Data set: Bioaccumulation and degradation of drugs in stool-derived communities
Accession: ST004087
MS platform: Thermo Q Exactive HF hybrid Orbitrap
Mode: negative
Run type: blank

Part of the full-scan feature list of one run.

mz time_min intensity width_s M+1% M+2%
424.7972 2.42 5.9e4 5 - -
242.9065 2.42 5.8e4 9 - -
417.8050 2.42 5.3e4 8 - -
390.8374 2.42 5.2e4 10 - -
342.8244 2.42 3.6e4 8 - -
502.7612 2.42 3.6e4 5 - -
209.9339 2.42 3.5e4 11 - -
406.8281 2.42 3.3e4 8 - -
385.8329 2.42 3.2e4 10 - -
212.9271 2.42 2.9e4 5 - -
311.1688 2.42 2.8e4 14 - -
72.0082 2.42 2.3e4 3 - -
180.8946 2.42 2.3e4 4 - -
187.9285 2.42 2.0e4 5 - -
189.9312 2.43 1.7e5 12 - -
98.9060 2.43 9.1e4 7 - -
355.0200 2.43 2.8e4 6 - -
373.0110 2.43 2.0e4 5 - -
210.9312 2.43 1.6e5 11 - -
235.9534 2.43 1.0e5 5 - -
210.9688 2.43 8.8e4 8 - -
288.9467 2.43 8.8e4 5 - -
338.8405 2.43 6.9e4 8 - -
89.9401 2.43 5.7e4 9 - -
335.8619 2.43 5.2e4 5 - -
482.7898 2.43 4.9e4 6 - -
334.8636 2.43 3.9e4 9 - -
237.9493 2.43 3.7e4 6 - -
287.9505 2.43 3.4e4 5 - -
339.2000 2.43 2.8e4 5 - -
257.9130 2.43 2.7e4 4 - -
233.9240 2.43 2.4e4 3 - -
370.0119 2.44 2.2e5 2 - -
123.9012 2.44 1.6e5 9 - -
301.0184 2.44 1.5e5 2 - -
413.1202 2.44 1.5e5 2 - -
281.9668 2.44 1.3e5 2 - -
293.9925 2.44 1.3e5 2 - -
224.0812 2.44 1.2e5 2 - -
300.0290 2.44 1.2e5 2 - -
447.9548 2.44 1.0e5 2 - -
283.9638 2.44 8.2e4 2 - -
497.9371 2.44 6.1e4 2 - -
125.8993 2.44 5.9e4 6 - -
168.9804 2.44 3.8e4 16 - -
122.9891 2.44 3.6e4 12 - -
87.0191 2.44 2.7e4 6 - -
515.9416 2.45 6.8e4 2 - -
290.9424 2.45 3.8e4 6 - -
219.9626 2.45 3.1e4 10 - -
205.0290 2.45 3.1e4 8 - -
341.8358 2.46 1.4e5 5 - -
94.9797 2.46 1.2e5 16 - -
231.9368 2.46 9.4e4 2 - -
317.8804 2.46 8.7e4 9 - -
88.9871 2.46 6.9e4 9 - -
190.9784 2.46 6.7e4 9 - -
122.9747 2.46 5.9e4 16 - -
95.9752 2.46 5.6e4 10 - -
437.9994 2.46 4.4e4 2 - -
210.8836 2.46 3.6e4 6 - -
221.9026 2.46 2.8e4 6 - -
185.9468 2.46 9.0e4 5 - -
333.8957 2.46 8.2e4 9 - -
337.8437 2.46 4.7e4 3 - -
189.9398 2.46 4.6e4 4 - -
277.8767 2.46 4.6e4 4 - -
326.8621 2.46 4.2e4 11 - -
186.0767 2.46 2.8e4 18 - -
111.0058 2.46 2.8e4 3 - -
265.0140 2.46 2.5e4 4 - -
289.8856 2.47 2.2e5 9 - -
144.9766 2.47 1.1e5 7 - -
349.8672 2.47 1.1e5 7 - -
267.8480 2.47 7.3e4 4 - -
191.9278 2.47 6.7e4 9 - -
217.0127 2.47 6.2e4 6 - -
409.8244 2.47 5.1e4 7 - -
256.8881 2.47 4.3e4 3 - -
197.8518 2.47 4.0e4 2 - -
103.9194 2.47 4.0e4 10 - -
337.8615 2.47 3.7e4 6 - -
249.8804 2.47 2.8e4 2 - -
115.0028 2.47 2.5e4 6 - -
188.9410 2.47 1.9e5 5 19 -
317.8302 2.47 1.7e5 3 - -
206.9055 2.47 1.4e5 4 - -
275.8796 2.47 1.0e5 5 - -
404.8462 2.47 9.5e4 5 - -
157.9305 2.47 8.1e4 5 - -
349.8294 2.47 8.0e4 3 - -
221.8423 2.47 6.0e4 3 - -
240.8706 2.47 4.7e4 13 - -
190.8771 2.47 4.4e4 3 - -
238.8699 2.47 4.1e4 8 - -
319.8272 2.47 3.8e4 3 - -
171.0067 2.47 3.5e4 15 - -
281.8536 2.47 3.4e4 3 - -
311.8336 2.47 3.1e4 4 - -
453.8597 2.47 3.0e4 3 - -
554.7532 2.47 2.6e4 5 - -
488.8074 2.47 2.4e4 3 - -
299.9192 2.48 1.9e5 5 11 -
168.8356 2.48 1.8e5 4 - -
172.8295 2.48 1.7e5 4 - -
186.9335 2.48 1.3e5 5 - -
235.0035 2.48 1.2e5 5 - -
257.8190 2.48 1.2e5 3 - -
265.8511 2.48 1.2e5 4 - -
229.8741 2.48 8.7e4 4 - -
267.0100 2.48 8.7e4 14 - -
128.0610 2.48 7.4e4 13 - -
190.9754 2.48 7.1e4 7 - -
198.9880 2.48 6.8e4 2 - -
174.8283 2.48 6.7e4 3 - -
202.9285 2.48 6.5e4 5 - -
362.8755 2.48 5.7e4 8 - -
342.8355 2.48 5.3e4 8 - -
506.7725 2.48 5.2e4 3 - -
143.9513 2.48 4.3e4 4 - -
89.9248 2.48 3.5e4 4 - -
184.0069 2.48 3.2e4 26 - -
252.9108 2.48 2.9e4 3 - -
158.9780 2.48 2.6e4 11 - -
225.9051 2.48 2.4e4 4 - -
274.8911 2.49 2.3e5 5 - -
372.8082 2.49 2.0e5 4 21 -
216.8535 2.49 2.0e5 3 - -
388.8416 2.49 1.7e5 8 - -
171.9100 2.49 1.3e5 4 - -
403.8785 2.49 1.3e5 5 - -
255.8222 2.49 1.2e5 3 - -
215.8765 2.49 1.2e5 3 - -
197.9089 2.49 1.0e5 4 - -
294.8308 2.49 9.9e4 4 - -
192.9110 2.49 9.0e4 6 - -
196.9021 2.49 8.8e4 5 - -
347.8325 2.49 8.3e4 3 - -
219.8452 2.49 7.9e4 4 - -
112.9807 2.49 7.6e4 4 - -
307.8965 2.49 7.3e4 9 - -
147.9413 2.49 6.0e4 10 - -
406.8465 2.49 5.5e4 4 - -
351.8275 2.49 5.2e4 3 - -
224.9083 2.49 5.1e4 6 - -
259.9094 2.49 4.5e4 6 - -
348.8592 2.49 4.2e4 3 - -
115.8964 2.49 4.0e4 3 - -
484.7899 2.49 3.6e4 8 - -
290.8537 2.49 3.5e4 3 - -
196.8766 2.49 3.1e4 3 - -
144.9260 2.49 3.0e4 2 - -
357.8728 2.49 2.9e4 2 - -
92.9276 2.49 2.9e4 3 - -
285.0005 2.49 2.5e4 2 - -
233.9298 2.50 2.4e5 5 - -
146.9226 2.50 1.7e5 7 - -
472.8338 2.50 1.3e5 5 - -
148.9181 2.50 8.4e4 5 - -
202.9969 2.50 8.0e4 2 - -
338.8589 2.50 7.9e4 5 - -
249.0191 2.50 6.3e4 7 - -
195.9134 2.50 5.4e4 4 - -
143.9149 2.50 4.8e4 4 - -
257.9133 2.50 4.6e4 2 - -
256.9205 2.50 4.5e4 9 - -
486.8012 2.50 4.4e4 3 - -
185.0062 2.50 4.2e4 4 - -
300.9120 2.50 4.2e4 7 - -
408.8577 2.50 4.1e4 3 - -
508.7827 2.50 3.8e4 3 - -
217.8538 2.50 3.1e4 5 - -
275.9059 2.50 3.0e4 4 - -
175.9081 2.50 2.9e4 5 - -
277.8283 2.50 2.8e4 3 - -
159.8918 2.50 2.4e4 3 - -
164.9999 2.50 2.2e4 3 - -
90.9326 2.50 6.9e4 6 - -
188.9123 2.50 6.3e4 8 - -
375.8778 2.50 4.8e4 6 - -
351.8680 2.50 4.7e4 4 - -
264.8820 2.50 4.5e4 6 - -
440.7952 2.50 3.9e4 4 - -
116.9324 2.50 3.6e4 4 - -
165.0187 2.50 3.3e4 6 - -
96.9754 2.50 2.8e4 7 - -
275.8878 2.51 1.1e5 4 - -
271.8966 2.51 6.2e4 4 - -
220.9877 2.51 5.9e4 2 - -
540.8218 2.51 4.4e4 10 - -
234.8720 2.51 3.8e4 5 - -
199.0219 2.51 3.6e4 3 - -
176.0382 2.51 3.0e4 7 - -
142.9810 2.51 2.2e5 11 - -
286.9510 2.51 2.0e5 2 - -
272.0526 2.51 1.0e5 2 - -
154.9466 2.51 7.3e4 8 - -
159.0850 2.51 6.5e4 4 - -
353.8961 2.51 5.9e4 4 - -
212.9645 2.51 4.9e4 3 - -
